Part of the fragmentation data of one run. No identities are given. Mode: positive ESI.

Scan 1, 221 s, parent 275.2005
>70%:
105.0701 119.0857 133.1011 147.1167 275.2003
30-70%:
67.0547 81.0703 91.0545 93.0702 95.0859 107.0858 131.0855 145.1012
10-30%:
55.0549 69.0704 79.0547 83.0858 107.0493 109.0648 109.1014 117.0698 121.1015 135.0802 149.0956 159.1168 161.1322 163.1116 173.1323 257.1894
<10%:
83.0494 123.0805 135.1169 137.0960 157.1015 201.1262 208.8836

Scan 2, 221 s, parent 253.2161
>70%:
69.0705 81.0703 83.0860 95.0859
30-70%:
55.0549 67.0548 97.1015 109.1014 121.1012 133.1012 135.1168
10-30%:
57.0707 79.0546 91.0544 93.0701 97.0653 105.0700 107.0857 111.0806 111.1169 119.0856 123.1171 137.0959 137.1325 147.1165 151.1116 161.1323 217.1949
<10%:
71.0497 71.0859 85.0651 123.0806 139.1113 149.1326 175.1485 235.2051

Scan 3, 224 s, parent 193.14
>70%:
119.0492
10-30%:
120.0525 193.1416
<10%:
72.0449 100.0760

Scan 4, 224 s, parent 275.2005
>70%:
105.0701 119.0857 133.1012 147.1167 275.2002
30-70%:
67.0548 81.0703 91.0546 93.0703 95.0859 149.0960
10-30%:
55.0549 57.0341 69.0705 79.0548 83.0859 97.0651 107.0857 109.0649 109.1013 117.0700 121.1013 131.0856 135.1169 145.1011 159.1165 161.1323 163.1118 173.1322 257.1898
<10%:
107.0492 143.0850 157.1014 171.1165 175.1112 239.1784

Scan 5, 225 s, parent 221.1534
>70%:
93.0702
30-70%:
107.0859 119.0857 161.1322 174.9838
10-30%:
67.0548 79.0548 81.0705 91.0546 95.0857 121.1010 133.1012 175.1487 185.1324 203.1429 221.1535
<10%:
62.0648 69.0703 83.0861 94.0738 95.0497 105.0704 109.1016 116.1219 123.0808 135.0810 135.1166 137.0955 143.0858 147.1170 163.8948 191.0721 198.0004 203.1800

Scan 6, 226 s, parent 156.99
>70%:
115.9642 125.0026
30-70%:
106.9922
10-30%:
74.9381 92.9485 97.0079 133.9746
<10%:
53.9398 72.9377 78.9975 110.0717 113.9638 114.9653 126.9555 133.9504

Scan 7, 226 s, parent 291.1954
>70%:
81.0703 109.0647 135.0802
30-70%:
55.0550 57.0342 67.0547 79.0548 91.0545 93.0703 95.0859 105.0700 107.0856 117.0698 119.0854 131.0851 145.1011 147.0805 149.0959 161.0964 291.1948
10-30%:
55.0185 69.0703 83.0859 95.0495 97.1016 107.0492 121.0650 121.1014 129.0700 133.1011 143.0854 157.1011 159.1168 175.1114 217.1587 273.1853

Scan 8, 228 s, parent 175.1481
>70%:
175.1480
30-70%:
119.0856 133.1011
10-30%:
81.0703 95.0859 105.0702 147.1167
<10%:
55.0548 67.0547 69.0705 91.0545 93.0703 107.0857 120.0890 125.0025 131.0853 133.9282 134.1044 151.9392

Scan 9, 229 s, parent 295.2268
>70%:
107.0858 127.1117
30-70%:
71.0498 81.0704 95.0858 133.1013 173.1322 191.1425
10-30%:
93.0701 97.0652 99.0809 105.0700 109.1013 121.1015 131.0858 139.1117 151.1118 155.1066 209.1532
<10%:
57.0339 67.0548 69.0341 69.0702 79.0547 85.0652 91.0548 95.0493 97.1010 111.0807 119.0855 135.1167 145.1012 161.1322 163.1487 179.1422 218.8683

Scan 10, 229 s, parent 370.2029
>70%:
106.0653
30-70%:
58.0658
10-30%:
370.2029
<10%:
107.0687 313.1444

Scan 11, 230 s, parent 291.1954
>70%:
81.0703 135.0802
30-70%:
55.0549 57.0342 67.0547 79.0547 91.0546 93.0702 95.0858 105.0702 107.0855 109.0650 117.0699 119.0857 131.0855 145.1010 147.0805 149.0962 161.0960
10-30%:
69.0704 83.0860 85.0651 97.1015 109.1014 121.0648 121.1010 123.0804 125.0962 129.0698 133.1011 143.0854 157.1011 159.1166 217.1586 273.1841 291.1954

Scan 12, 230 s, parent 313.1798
>70%:
211.1115 313.1794
30-70%:
121.1012 159.0804 173.0596 199.1117 227.1065 267.1737 295.1693
10-30%:
147.0807 197.0955 209.0962 213.1269 218.8683 225.1266 237.1271 253.1589 277.1585
<10%:
57.0704 81.0705 95.0861 97.0656 139.1121 173.0963 175.1114 185.0949 187.1121 189.0906 198.1048 205.0850 213.0909 215.1072 228.1098 239.1424 251.1422 252.1507

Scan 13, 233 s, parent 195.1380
>70%:
81.0703
30-70%:
67.0548 79.0546 81.0340 93.0702 95.0858 107.0856 133.1012 135.1168 159.1166
10-30%:
55.0548 55.9349 61.0112 69.0703 71.0496 83.0495 83.0858 90.9481 91.0545 97.0653 105.0701 105.9171 117.0701 118.9248 121.0645 121.1011 131.0855 135.0440 135.0800 136.9350 149.1322 151.9584 166.9953 177.1277 185.0052 195.1373

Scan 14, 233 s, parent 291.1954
>70%:
81.0703 109.0651 119.0857 135.0805
30-70%:
55.0549 57.0342 67.0547 69.0703 79.0547 83.0858 91.0546 93.0703 95.0857 97.1012 105.0702 107.0859 117.0702 131.0856 133.1015 145.1009 147.0803 149.0960 161.0964 273.1856 291.1946
10-30%:
83.0496 95.0494 107.0491 121.1012 125.0962 129.0699 137.0961 143.0856 157.1012 159.1167 171.1168

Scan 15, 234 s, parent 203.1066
>70%:
203.1065
10-30%:
81.0704 84.9600 95.0861 107.0494 109.1015 119.0855 133.1011 147.1167 157.1018 174.0677 175.1117 188.0833
<10%:
67.0548 69.0340 69.0704 93.0702 97.0649 105.0699 107.0856 116.9519 121.1013 129.0698 131.0853 133.0643 142.0778 143.0850 147.0808 160.0882 161.0959 161.1322 175.0751 175.1484 180.9843 185.0956 185.1322

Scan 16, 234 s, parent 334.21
>70%:
267.1740 300.2081
30-70%:
268.1775 301.2114
10-30%:
111.0805 160.0880 163.0752 173.0961 188.1192 197.0960 214.1345 285.1846 286.1877
<10%:
95.0857 135.1167 147.0803 161.0955 164.0817 174.1033 176.0826 185.0960 187.1114 189.1238 190.1353 198.0993 200.1192 201.1266 211.1114 212.1186 213.1269 215.1406 239.1425 282.1974 302.2137

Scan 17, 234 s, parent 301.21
>70%:
197.0960 267.1741
30-70%:
173.0960 268.1775
10-30%:
111.0807 147.0440 160.0882 174.1016 181.0494 185.0960 187.1116 188.1194 198.0995 199.1118 200.1183 201.1271 211.1116 212.1179 213.1272 214.1342 225.1269 239.1428 285.1846
<10%:
147.0805 159.0804 161.0960 175.1117 186.1024 189.1248 202.1321 215.1403 226.1327 240.1471 253.1580 286.1886 301.2119

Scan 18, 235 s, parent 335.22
>70%:
301.2115
30-70%:
268.1775
10-30%:
189.1234 198.0993 269.1808 286.1883 302.2146
<10%:
95.0857 111.0806 160.0881 161.0911 163.0748 164.0787 173.0959 174.0998 188.1186 191.1382 197.0964 212.1155 213.1240 214.1320 215.1393 267.1736 283.2006 287.1916 300.2075 335.2203

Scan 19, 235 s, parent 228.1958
>70%:
95.0859
30-70%:
67.0548 81.0704 83.0860 109.1014
10-30%:
55.0549 69.0704 93.0702 97.1015 119.0857 133.1011 175.1480 212.0656
<10%:
64.0710 64.0748 71.0497 79.0547 85.0651 96.0890 97.0650 105.0704 107.0860 111.0805 123.1169 147.1169 151.1480 210.1849

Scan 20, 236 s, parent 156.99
>70%:
115.9642
30-70%:
106.9922 125.0026
10-30%:
74.9381 97.0079 102.0917 133.9746
<10%:
53.9398 57.0706 72.9377 78.9976 92.9484 110.0716 113.9638 126.9555 133.9504

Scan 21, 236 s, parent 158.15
>70%:
106.9921 125.0025 128.9507 158.1538
30-70%:
55.9351 97.0079 102.0916 135.9452
10-30%:
72.9376 78.9975 88.9688 90.9480 107.9506 114.9717 117.9596 146.9611 153.9557
<10%:
57.0705 70.9583 73.9454 76.9334 89.9403 95.0496 105.9352 113.9639 115.9643 117.9349 125.9610 135.9696

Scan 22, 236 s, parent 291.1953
>70%:
81.0704 109.0651 119.0855 135.0806
30-70%:
55.0547 57.0341 67.0547 69.0702 79.0548 83.0858 91.0544 93.0700 95.0857 105.0703 107.0856 117.0700 121.1009 131.0854 133.1006 145.1017 147.0803 149.0956 161.0959 273.1832 291.1943
10-30%:
83.0495 97.1012 109.1013 121.0647 125.0962 135.1166 143.0853 147.1162 157.1008 159.1167 175.1115

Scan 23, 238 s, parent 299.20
>70%:
163.0751 267.1739
30-70%:
147.0800 173.0963 197.0959 199.1116 211.1116 213.1267 299.1998
10-30%:
81.0702 95.0857 123.1165 160.0876 185.0958 187.1116 201.1262 225.1268 239.1439 281.1906
<10%:
55.0548 67.0548 69.0702 83.0858 109.1014 111.0808 121.1010 135.0805 147.1165 158.9967 159.0805 161.0961 188.1192 197.8915 214.1336 215.9022 285.1844

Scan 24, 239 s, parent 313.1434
>70%:
267.1376
30-70%:
295.1326
10-30%:
105.0337 268.1412
<10%:
296.1361

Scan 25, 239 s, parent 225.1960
>70%:
100.1124 225.1959
10-30%:
83.0859 143.1178
<10%:
55.0549 61.0402 101.1157

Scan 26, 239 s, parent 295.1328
>70%:
267.1376
30-70%:
105.0337
10-30%:
268.1409 295.1325
<10%:
147.0439 225.0907 237.0903 239.1428

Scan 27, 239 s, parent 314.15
>70%:
267.1376
30-70%:
268.1410 295.1326
10-30%:
105.0337 296.1359

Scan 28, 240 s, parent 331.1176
>70%:
177.0545 181.0493
30-70%:
145.0283
10-30%:
331.1179
<10%:
137.0598 178.0580 182.0525 199.0598 207.0650 285.8531

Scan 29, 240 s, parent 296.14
>70%:
267.1377
30-70%:
105.0337 268.1411
<10%:
97.1015 106.0371 147.0439 183.1015 225.0907 237.0908 239.1431 252.1135 296.1361

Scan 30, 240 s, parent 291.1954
>70%:
81.0703 119.0857 135.0805 147.0803
30-70%:
55.0549 67.0548 79.0547 83.0860 91.0546 93.0702 95.0859 97.1015 105.0701 107.0858 109.0650 117.0701 121.0649 131.0856 145.1011 161.0960 273.1844
10-30%:
55.0186 57.0342 69.0705 95.0494 107.0494 121.1012 125.0962 129.0698 133.1013 143.0854 149.0960 157.1010 159.1168 249.1485 291.1954

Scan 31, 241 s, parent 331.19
>70%:
177.0544 181.0494
30-70%:
145.0281
10-30%:
331.1878
<10%:
137.0598 182.0526 207.0656 285.8539

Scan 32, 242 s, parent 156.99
>70%:
115.9642
30-70%:
74.9380 106.9922 125.0026
10-30%:
97.0079 133.9746
<10%:
53.9397 64.0583 72.9376 78.9975 92.9484 102.0918 110.0716 113.9638 114.9665 126.9555

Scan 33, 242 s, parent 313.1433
>70%:
267.1377 295.1327
10-30%:
105.0337 268.1407
<10%:
218.8678 225.0914 228.1100 296.1363

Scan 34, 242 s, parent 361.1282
>70%:
207.0651
30-70%:
175.0388 181.0493
10-30%:
147.0437 167.0704 179.0704
<10%:
119.0492 193.0500 208.0684

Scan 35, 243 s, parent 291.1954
>70%:
135.0803
30-70%:
57.0341 79.0547 81.0703 93.0702 107.0858 109.0650 117.0701 119.0857 131.0854 145.1011 147.0802
10-30%:
55.0185 55.0549 67.0548 69.0704 83.0859 91.0546 95.0859 97.1014 105.0702 107.0496 109.1014 121.0647 121.1012 123.0807 129.0697 133.1010 143.0857 149.0959 157.1012 159.1167 161.0958 217.1587 273.1844 291.1945

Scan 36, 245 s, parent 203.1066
>70%:
203.1064
10-30%:
157.1011 174.0671 175.1115 188.0830
<10%:
69.0341 79.0546 81.0705 84.9601 93.0700 95.0857 97.0650 105.0701 107.0493 107.0857 119.0858 121.0647 123.0441 129.0701 131.0856 133.1013 142.0776 143.0852 145.1010 147.0802 147.1167 159.1167 160.0879 161.0593 161.0963 162.9736 175.0753 176.1149 180.9841 185.0963 189.0866

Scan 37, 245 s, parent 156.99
>70%:
115.9641
30-70%:
74.9380 106.9921 125.0025
10-30%:
92.9484 97.0079 133.9745
<10%:
53.9397 72.9377 78.9974 110.0716 113.9637 114.9651 126.9554

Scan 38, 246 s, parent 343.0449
>70%:
328.0211 343.0445
30-70%:
313.0334
10-30%:
240.2319 285.0388 329.0241
<10%:
298.0108 299.0176 310.0108 312.0259 312.9983 314.0370 327.0133

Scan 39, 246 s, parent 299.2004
>70%:
163.0753 203.1068
30-70%:
123.1169 189.0909 215.1067 229.1216 299.2002
10-30%:
69.0704 81.0704 95.0858 109.1015 135.0805 197.0965 211.1114 213.1274 239.1431 243.1378
<10%:
51.9290 55.0548 67.0549 83.0860 97.1015 107.0858 121.1013 147.0804 164.0787 173.0960 177.0907 185.0961 187.1113 191.1072 199.1108 201.0909 205.1236 286.9156

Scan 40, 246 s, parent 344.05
>70%:
328.0208
30-70%:
313.0331 329.0243 344.0478
10-30%:
240.2319 285.0388 312.9974 314.0366
<10%:
64.0583 286.0424 298.0105 299.0171 300.0237 310.0106 312.0257 314.0016 327.0136 330.0271

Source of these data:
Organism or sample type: Euphorbiaceae
Instrument: Q-Exactive Plus
Study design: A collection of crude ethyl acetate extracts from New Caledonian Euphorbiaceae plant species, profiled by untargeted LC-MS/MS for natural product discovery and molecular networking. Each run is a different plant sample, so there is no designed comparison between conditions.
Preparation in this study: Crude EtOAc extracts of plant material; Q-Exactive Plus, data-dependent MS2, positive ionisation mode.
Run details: extract: ethyl acetate; setting: New Caledonia; method: Q-Exactive Plus, ddMS2, positive mode; material: plant crude extract
Study: New Caledonian Euphorbiaceae part1
